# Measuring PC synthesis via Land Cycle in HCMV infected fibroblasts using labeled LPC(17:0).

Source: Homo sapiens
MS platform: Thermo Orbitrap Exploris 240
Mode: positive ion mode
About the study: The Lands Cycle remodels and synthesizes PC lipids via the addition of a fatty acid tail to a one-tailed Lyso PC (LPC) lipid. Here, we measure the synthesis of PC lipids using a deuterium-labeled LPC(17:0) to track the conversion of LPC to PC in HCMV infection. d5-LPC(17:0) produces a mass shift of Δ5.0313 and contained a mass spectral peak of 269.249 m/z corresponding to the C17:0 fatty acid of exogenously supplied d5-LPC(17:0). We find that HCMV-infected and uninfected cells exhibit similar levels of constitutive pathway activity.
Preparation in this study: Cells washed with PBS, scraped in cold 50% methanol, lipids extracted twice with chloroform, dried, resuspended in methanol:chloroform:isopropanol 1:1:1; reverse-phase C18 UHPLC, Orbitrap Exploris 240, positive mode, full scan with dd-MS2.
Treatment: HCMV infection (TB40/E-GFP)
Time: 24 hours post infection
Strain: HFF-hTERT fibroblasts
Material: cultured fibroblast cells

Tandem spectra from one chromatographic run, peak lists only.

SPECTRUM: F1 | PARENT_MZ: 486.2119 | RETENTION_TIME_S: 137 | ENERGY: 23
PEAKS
477.370 (85)
453.982 (100)
400.975 (86)
396.987 (78)
339.190 (74)
320.040 (71)
238.176 (77)
150.898 (84)
138.956 (94)
$$$$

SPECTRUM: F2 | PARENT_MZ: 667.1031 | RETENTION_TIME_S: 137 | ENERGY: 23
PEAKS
600.115 (15)
599.115 (100)
324.385 (15)
320.391 (13)
232.218 (11)
162.909 (12)
114.844 (12)
103.104 (13)
90.977 (19)
$$$$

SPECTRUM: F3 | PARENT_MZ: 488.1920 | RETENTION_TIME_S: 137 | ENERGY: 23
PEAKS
254.988 (94)
219.780 (98)
153.155 (100)
$$$$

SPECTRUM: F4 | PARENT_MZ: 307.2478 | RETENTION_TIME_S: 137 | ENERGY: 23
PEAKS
293.000 (100)
291.712 (26)
284.748 (22)
244.078 (24)
235.968 (25)
201.835 (24)
136.097 (25)
79.922 (21)
77.100 (23)
67.989 (22)
$$$$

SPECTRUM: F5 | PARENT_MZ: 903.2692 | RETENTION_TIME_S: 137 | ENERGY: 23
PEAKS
810.155 (15)
708.861 (14)
700.983 (14)
677.706 (18)
601.118 (19)
600.121 (41)
599.115 (100)
555.629 (16)
327.141 (33)
326.823 (31)
222.791 (14)
203.085 (64)
194.862 (13)
169.089 (13)
$$$$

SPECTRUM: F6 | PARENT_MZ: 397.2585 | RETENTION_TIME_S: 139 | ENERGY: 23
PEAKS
173.835 (100)
122.052 (95)
$$$$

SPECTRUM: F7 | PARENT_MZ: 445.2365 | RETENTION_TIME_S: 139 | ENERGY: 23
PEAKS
445.237 (100)
$$$$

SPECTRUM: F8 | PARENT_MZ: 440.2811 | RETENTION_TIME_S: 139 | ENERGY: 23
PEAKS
440.281 (14)
311.129 (100)
310.133 (2)
219.174 (3)
149.059 (3)
$$$$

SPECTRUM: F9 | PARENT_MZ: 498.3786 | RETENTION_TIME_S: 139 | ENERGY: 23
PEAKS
337.126 (100)
310.024 (74)
183.081 (75)
138.064 (77)
133.971 (85)
$$$$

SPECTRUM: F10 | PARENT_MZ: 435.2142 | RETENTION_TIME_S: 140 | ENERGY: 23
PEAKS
435.212 (100)
413.832 (5)
408.040 (5)
353.969 (5)
318.670 (5)
293.232 (5)
95.895 (4)
$$$$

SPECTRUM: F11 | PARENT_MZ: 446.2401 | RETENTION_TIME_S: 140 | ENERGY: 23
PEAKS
446.240 (100)
429.120 (1)
360.031 (1)
359.025 (1)
319.981 (1)
304.288 (1)
207.211 (1)
78.091 (1)
$$$$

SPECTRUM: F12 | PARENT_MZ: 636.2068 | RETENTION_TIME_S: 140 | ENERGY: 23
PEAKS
344.183 (98)
343.885 (98)
335.999 (94)
212.879 (100)
92.018 (95)
$$$$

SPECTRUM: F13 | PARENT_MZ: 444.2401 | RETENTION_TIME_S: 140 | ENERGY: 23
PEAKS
444.240 (100)
354.170 (1)
286.985 (1)
134.966 (1)
$$$$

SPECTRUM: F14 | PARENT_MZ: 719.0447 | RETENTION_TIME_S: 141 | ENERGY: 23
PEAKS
719.044 (2)
600.119 (3)
599.116 (100)
402.097 (2)
339.123 (2)
207.259 (1)
161.117 (3)
142.939 (4)
104.052 (1)
87.067 (1)
82.898 (2)
$$$$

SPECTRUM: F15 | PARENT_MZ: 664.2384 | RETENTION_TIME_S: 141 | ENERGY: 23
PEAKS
633.466 (85)
577.132 (100)
500.530 (85)
487.674 (76)
394.424 (94)
266.044 (74)
254.051 (74)
125.099 (75)
99.040 (71)
$$$$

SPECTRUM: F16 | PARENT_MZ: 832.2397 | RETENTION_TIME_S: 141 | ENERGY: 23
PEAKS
815.208 (90)
780.110 (8)
618.865 (8)
607.034 (9)
600.120 (12)
599.115 (27)
575.431 (7)
503.107 (10)
429.089 (19)
415.036 (11)
355.070 (100)
321.226 (7)
317.332 (7)
299.061 (34)
281.862 (8)
281.052 (10)
268.731 (7)
256.820 (10)
239.095 (18)
221.084 (15)
193.050 (7)
$$$$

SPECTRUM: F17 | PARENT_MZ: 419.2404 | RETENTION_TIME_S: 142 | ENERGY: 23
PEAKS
419.240 (100)
$$$$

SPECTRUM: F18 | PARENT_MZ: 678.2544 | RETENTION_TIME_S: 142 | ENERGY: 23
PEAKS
554.526 (63)
287.719 (62)
259.737 (59)
134.006 (59)
102.128 (100)
100.935 (62)
94.993 (62)
84.084 (65)
$$$$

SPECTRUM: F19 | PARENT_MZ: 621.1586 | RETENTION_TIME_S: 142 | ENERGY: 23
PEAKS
621.160 (100)
577.134 (13)
237.076 (2)
193.050 (8)
149.023 (2)
$$$$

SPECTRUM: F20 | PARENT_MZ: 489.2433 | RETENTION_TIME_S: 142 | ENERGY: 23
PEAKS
489.245 (100)
428.219 (1)
171.909 (1)
63.986 (1)
62.095 (1)
$$$$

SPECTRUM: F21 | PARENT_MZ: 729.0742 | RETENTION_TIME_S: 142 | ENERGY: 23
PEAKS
600.122 (6)
599.115 (100)
577.708 (3)
511.336 (3)
$$$$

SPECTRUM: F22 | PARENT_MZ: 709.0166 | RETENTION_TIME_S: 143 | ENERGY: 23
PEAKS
709.016 (26)
651.058 (14)
599.116 (100)
393.456 (2)
385.794 (2)
310.339 (2)
287.113 (2)
162.140 (2)
104.120 (2)
77.955 (2)
$$$$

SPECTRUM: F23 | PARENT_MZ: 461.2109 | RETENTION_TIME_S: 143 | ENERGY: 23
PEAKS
461.208 (100)
209.507 (4)
177.218 (4)
139.360 (3)
106.961 (3)
$$$$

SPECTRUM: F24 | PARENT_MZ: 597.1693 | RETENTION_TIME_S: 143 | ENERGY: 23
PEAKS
580.142 (100)
579.140 (7)
213.816 (3)
131.027 (3)
125.063 (3)
124.076 (3)
115.944 (3)
101.086 (3)
63.984 (3)
$$$$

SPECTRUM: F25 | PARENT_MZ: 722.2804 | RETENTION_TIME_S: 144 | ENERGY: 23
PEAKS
604.391 (14)
600.119 (100)
261.807 (11)
162.995 (13)
102.128 (25)
92.966 (14)
$$$$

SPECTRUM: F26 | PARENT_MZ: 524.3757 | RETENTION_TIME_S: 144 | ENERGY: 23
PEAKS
260.719 (90)
173.939 (100)
171.189 (99)
118.877 (98)
$$$$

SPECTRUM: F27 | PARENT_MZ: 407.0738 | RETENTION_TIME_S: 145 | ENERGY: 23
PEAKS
407.074 (100)
332.958 (1)
$$$$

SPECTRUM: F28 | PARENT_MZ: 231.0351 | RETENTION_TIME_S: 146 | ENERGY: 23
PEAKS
231.035 (90)
217.020 (100)
213.023 (12)
116.043 (7)
87.954 (7)
$$$$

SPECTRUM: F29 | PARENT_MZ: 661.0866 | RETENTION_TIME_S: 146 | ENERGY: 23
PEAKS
661.086 (100)
633.091 (2)
572.842 (1)
427.196 (1)
153.076 (1)
103.075 (1)
82.945 (2)
79.028 (1)
$$$$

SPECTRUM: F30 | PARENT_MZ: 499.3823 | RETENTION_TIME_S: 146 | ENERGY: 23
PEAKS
281.083 (83)
187.142 (86)
177.935 (81)
61.951 (100)
54.933 (99)
$$$$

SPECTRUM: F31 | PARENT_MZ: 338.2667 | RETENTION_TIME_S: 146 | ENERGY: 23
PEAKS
338.267 (100)
202.066 (3)
141.984 (2)
53.962 (2)
52.898 (2)
$$$$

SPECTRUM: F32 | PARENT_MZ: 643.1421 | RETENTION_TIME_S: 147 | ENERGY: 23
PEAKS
643.142 (100)
$$$$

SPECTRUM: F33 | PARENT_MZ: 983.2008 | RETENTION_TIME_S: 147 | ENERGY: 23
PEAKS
981.292 (6)
675.389 (5)
600.120 (19)
599.115 (100)
529.654 (5)
407.075 (17)
301.097 (5)
$$$$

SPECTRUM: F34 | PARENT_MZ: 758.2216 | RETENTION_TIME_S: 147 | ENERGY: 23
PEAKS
758.223 (11)
639.352 (4)
599.112 (4)
503.107 (53)
429.088 (55)
415.178 (3)
415.037 (37)
359.028 (35)
355.070 (40)
341.019 (7)
299.062 (100)
295.104 (12)
281.051 (24)
259.040 (3)
239.095 (21)
225.043 (9)
221.084 (17)
167.056 (7)
149.045 (10)
$$$$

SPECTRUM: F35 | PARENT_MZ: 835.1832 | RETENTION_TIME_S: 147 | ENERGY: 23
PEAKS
835.184 (100)
686.849 (1)
638.821 (1)
613.940 (1)
600.119 (2)
599.117 (4)
556.457 (1)
384.053 (1)
382.863 (1)
356.071 (2)
355.069 (2)
287.980 (1)
258.836 (1)
$$$$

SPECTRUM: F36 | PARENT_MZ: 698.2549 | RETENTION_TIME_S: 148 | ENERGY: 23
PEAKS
560.640 (42)
552.701 (38)
375.751 (42)
369.122 (100)
299.061 (45)
295.102 (71)
239.095 (68)
224.044 (36)
222.773 (43)
221.085 (62)
142.122 (40)
91.104 (36)
86.878 (39)
$$$$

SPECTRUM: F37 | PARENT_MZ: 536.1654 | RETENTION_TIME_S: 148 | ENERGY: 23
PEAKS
503.108 (32)
415.037 (42)
299.062 (100)
281.051 (27)
163.040 (17)
122.106 (20)
101.092 (16)
100.081 (18)
$$$$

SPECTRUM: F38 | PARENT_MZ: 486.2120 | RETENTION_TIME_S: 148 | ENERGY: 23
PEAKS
445.953 (100)
419.496 (92)
350.487 (94)
263.673 (92)
120.614 (93)
109.423 (85)
87.878 (91)
71.765 (83)
$$$$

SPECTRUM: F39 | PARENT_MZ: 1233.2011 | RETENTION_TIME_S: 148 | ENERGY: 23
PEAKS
1142.871 (5)
1129.190 (5)
1105.100 (4)
1055.002 (5)
896.388 (4)
769.188 (5)
764.673 (4)
694.120 (5)
601.124 (7)
600.121 (32)
599.116 (100)
429.121 (5)
346.878 (4)
346.318 (4)
322.870 (4)
237.075 (4)
181.823 (5)
164.165 (5)
$$$$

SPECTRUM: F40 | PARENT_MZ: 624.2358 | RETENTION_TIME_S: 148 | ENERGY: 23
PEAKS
590.388 (58)
580.141 (100)
481.899 (51)
448.454 (47)
295.103 (86)
239.095 (71)
$$$$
